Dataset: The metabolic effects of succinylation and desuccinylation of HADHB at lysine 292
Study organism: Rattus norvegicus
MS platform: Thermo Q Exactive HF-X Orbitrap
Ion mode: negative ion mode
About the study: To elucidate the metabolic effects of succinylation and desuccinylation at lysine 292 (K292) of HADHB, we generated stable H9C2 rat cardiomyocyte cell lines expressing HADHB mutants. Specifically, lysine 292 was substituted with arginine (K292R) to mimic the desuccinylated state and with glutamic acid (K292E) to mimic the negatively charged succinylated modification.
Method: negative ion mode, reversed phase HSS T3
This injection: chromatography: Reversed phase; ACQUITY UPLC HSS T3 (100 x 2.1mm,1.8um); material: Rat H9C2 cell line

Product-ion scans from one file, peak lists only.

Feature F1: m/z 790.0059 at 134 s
strong (>30%): 78.9576 96.9681 134.0457 208.1140 230.0934 301.0107 372.0319
medium (5-30%): 92.9269 135.0982 192.7995 202.9303 203.0824 225.0636 230.8528 292.8118 332.0436 332.8049 349.8019 581.8922 617.7831 625.4698

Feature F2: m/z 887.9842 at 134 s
strong (>30%): 78.9578 96.9681 203.0824 204.0834 208.1140 225.0631 230.0941 301.0331 309.8164
medium (5-30%): 92.9269 94.9242 116.0497 226.0673 231.0978 236.8018 252.8588 292.8118 300.9995 306.8002 324.7986 411.7630 488.8706 754.9210

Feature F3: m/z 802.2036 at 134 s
strong (>30%): 78.9573 96.9691 208.1140 225.0631 230.0927 301.0051 367.0077 372.0329
medium (5-30%): 92.9269 94.9242 96.9589 128.0331 160.9137 203.0793 224.1853 266.0714

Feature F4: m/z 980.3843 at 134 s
strong (>30%): 78.9577 92.9269 96.9579 96.9681 116.0698 158.8799 203.0824 208.1140 225.0636 230.0941 239.7752 292.0120 300.9939 301.0331 306.1436 306.2011 342.9510 936.7676

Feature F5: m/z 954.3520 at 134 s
strong (>30%): 78.9579 203.0824 208.1136 225.0636 230.0941 266.0714 301.0275
medium (5-30%): 78.0313 92.9269 145.9672 158.0405 188.2322 408.2515 916.9278

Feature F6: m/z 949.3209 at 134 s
strong (>30%): 78.9577 92.9269 203.0824 208.1140 225.0627 230.0941 261.0421 266.0714 301.0051
medium (5-30%): 96.9589 116.9270 134.0457 135.0965 214.0222 226.2572 272.7162 301.0387 446.7465 456.1787 470.2831 500.7687

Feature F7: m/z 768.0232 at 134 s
strong (>30%): 292.8119 309.8099 324.7989 558.8925
medium (5-30%): 78.9577 96.9681 134.0457 203.0824 208.1140 225.0636 230.0941 301.0275 310.8212 351.8264 426.8582
weak (<5%): 92.9269 158.9251 332.8049 559.8882

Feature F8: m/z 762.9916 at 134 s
strong (>30%): 292.8109 309.8101 324.7981 558.8937
medium (5-30%): 78.9583 96.9681 203.0824 208.1140 225.0636 230.0941 301.0219 310.8192 324.8426 351.8264
weak (<5%): 332.7984 660.3124

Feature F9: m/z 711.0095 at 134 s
strong (>30%): 78.9577 280.8617 394.8895 506.9224
medium (5-30%): 92.9269 96.9681 113.1099 115.8942 118.1141 128.0331 131.1270 202.2030 203.0824 208.1140 225.0636 230.0941 298.8748 301.0107 322.8717 336.8896

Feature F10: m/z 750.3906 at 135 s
strong (>30%): 78.9579 96.9681 301.0051
medium (5-30%): 82.0470 92.9269 94.9232 110.0705 134.0457 144.0774 154.0606 172.9583 190.0614 203.0824 208.1140 230.0941 301.0387 504.1542 545.9326 625.5538

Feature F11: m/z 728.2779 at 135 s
strong (>30%): 78.9577 208.1144
medium (5-30%): 92.9269 94.9242 96.9589 96.9679 108.0267 128.0346 134.0457 141.8389 158.9251 203.0824 225.0636 230.0935 234.8695 261.0421 266.0701 292.9786 298.0114 301.0163 339.0774 650.8344

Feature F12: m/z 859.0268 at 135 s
strong (>30%): 78.9575 92.9269 96.9681 225.0636 262.9084 300.9995 301.0331 529.9423
medium (5-30%): 96.9589 154.1468 208.1140 230.0941 238.9087 242.7522 280.8619 390.1975 512.6074

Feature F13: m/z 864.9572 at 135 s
strong (>30%): 78.9577 134.0457 203.0824 225.0636 230.0941 301.0107 372.0406
medium (5-30%): 96.9681 107.0224 116.8931

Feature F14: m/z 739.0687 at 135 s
strong (>30%): 78.9576 203.0823 208.1140 225.0636 280.8618 292.8103 301.0219 309.8106 324.7987 529.9435
medium (5-30%): 92.9269 94.9242 96.9681 189.0165 204.0866 230.0941 310.8199 381.8365 394.8895 511.9477 535.8719 618.5751

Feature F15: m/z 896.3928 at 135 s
strong (>30%): 78.9578 203.0824 208.1145 225.0635 230.0941 301.0219
medium (5-30%): 64.9549 92.9269 94.9242 96.9589 96.9681 112.1003 120.0743 134.0457 277.1498

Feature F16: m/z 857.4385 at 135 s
strong (>30%): 78.9577 92.9269 96.9691 134.0457 225.0636 236.2902 265.1652 301.0331 309.8222 367.0002
medium (5-30%): 98.0149 163.9268

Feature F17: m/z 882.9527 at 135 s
strong (>30%): 78.9577 96.9681 203.0824 208.1140 225.0636 226.0673 230.0978 301.0107 309.8105 324.7986 367.0002
medium (5-30%): 67.0199 71.0286 122.0852

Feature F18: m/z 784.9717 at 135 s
strong (>30%): 78.9577 96.9681 225.0636 230.0941 301.0163 332.0436 332.7984 367.0078 372.0326
medium (5-30%): 92.9269 94.9232 96.9589 134.0474 187.1831 203.0824 208.1140 230.8566 324.7986 347.8993 349.8019

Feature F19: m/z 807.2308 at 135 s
strong (>30%): 78.9579 96.9681 203.0824 225.0636 230.0945 301.0107 367.0002 372.0329
medium (5-30%): 88.9708 92.9269 116.9270 134.0457 135.0965 138.8196 182.0432 198.0336 243.1262

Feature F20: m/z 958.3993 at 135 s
strong (>30%): 78.9577 116.0698 134.0457 225.0636 301.0163
medium (5-30%): 92.9259 94.9242 96.9681 146.0487 203.0824 208.1140 284.1600 597.3685

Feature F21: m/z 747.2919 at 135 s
strong (>30%): 78.9578 203.0824 208.1140 225.0636 230.0947 301.0051
medium (5-30%): 92.9269 94.9242 96.9589 96.9691 134.0457 158.9230 292.8064 301.0387 540.6174 733.2648

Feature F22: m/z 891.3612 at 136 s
strong (>30%): 78.9577 203.0824 208.1140 225.0634 230.0931 301.0163
medium (5-30%): 92.9269 94.9232 95.9794 120.0743 198.0306 219.9824 333.2682

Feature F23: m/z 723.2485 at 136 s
strong (>30%): 78.9578 96.9681 203.0824 208.1141 225.0636 230.0941 266.0714 301.0107
medium (5-30%): 92.9269 209.0940 261.0421

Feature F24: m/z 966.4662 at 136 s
strong (>30%): 78.9577 94.9242 96.9681 128.0346 225.0636 301.0051 301.0387 385.8894 607.8010 730.7136
medium (5-30%): 69.0825 76.0340 92.9269 144.0774 151.9335

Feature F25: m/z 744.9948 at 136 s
strong (>30%): 78.9579 292.8118 301.0275 309.8095 324.7991
medium (5-30%): 92.9269 96.9681 126.9007 127.0927 134.0457 208.1107 230.0978 310.8199 337.7476 346.3787 535.8719 538.8943 666.1432 689.1089

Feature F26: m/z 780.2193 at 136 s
strong (>30%): 78.9577 96.9681 225.0621 230.0941 301.0051 367.0062
medium (5-30%): 92.9269 94.9242 128.0346 129.0673 134.0457 167.8370 208.1140 327.0156 372.0329 546.8237 709.3526

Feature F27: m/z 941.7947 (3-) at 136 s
strong (>30%): 237.1347 238.0823 255.1438 301.0107 546.9061
medium (5-30%): 208.1140 210.9960 225.0636 237.8380 238.1178 250.5311 445.0987 512.2463 528.8961 892.1074 906.4372 1090.1737 1201.6088 1433.5203

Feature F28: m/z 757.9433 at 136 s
strong (>30%): 78.9578 92.9269 96.9681 225.0636 292.8118 309.8105 324.7976
medium (5-30%): 93.1176 94.9242 96.9589 134.0457 158.9230 203.0793 208.1140 265.7781 301.0107 551.0209 558.8940 625.1173

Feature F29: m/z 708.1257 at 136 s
strong (>30%): 78.9579
medium (5-30%): 92.9269 94.9232 96.9589 96.9681 128.0346 129.0531 134.0457 160.9948 172.8972 180.9068 181.0270 196.8927 198.0306 203.0824 210.9993 225.0636 230.0941 301.0163 339.0774 357.0918 452.2918 583.2054

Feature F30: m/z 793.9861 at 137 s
strong (>30%): 78.9577 96.9681 225.0636 301.0051
medium (5-30%): 64.0947 92.9269 94.9242 128.0346 134.0457 180.9068 292.1299 318.3911 542.2811 589.9001
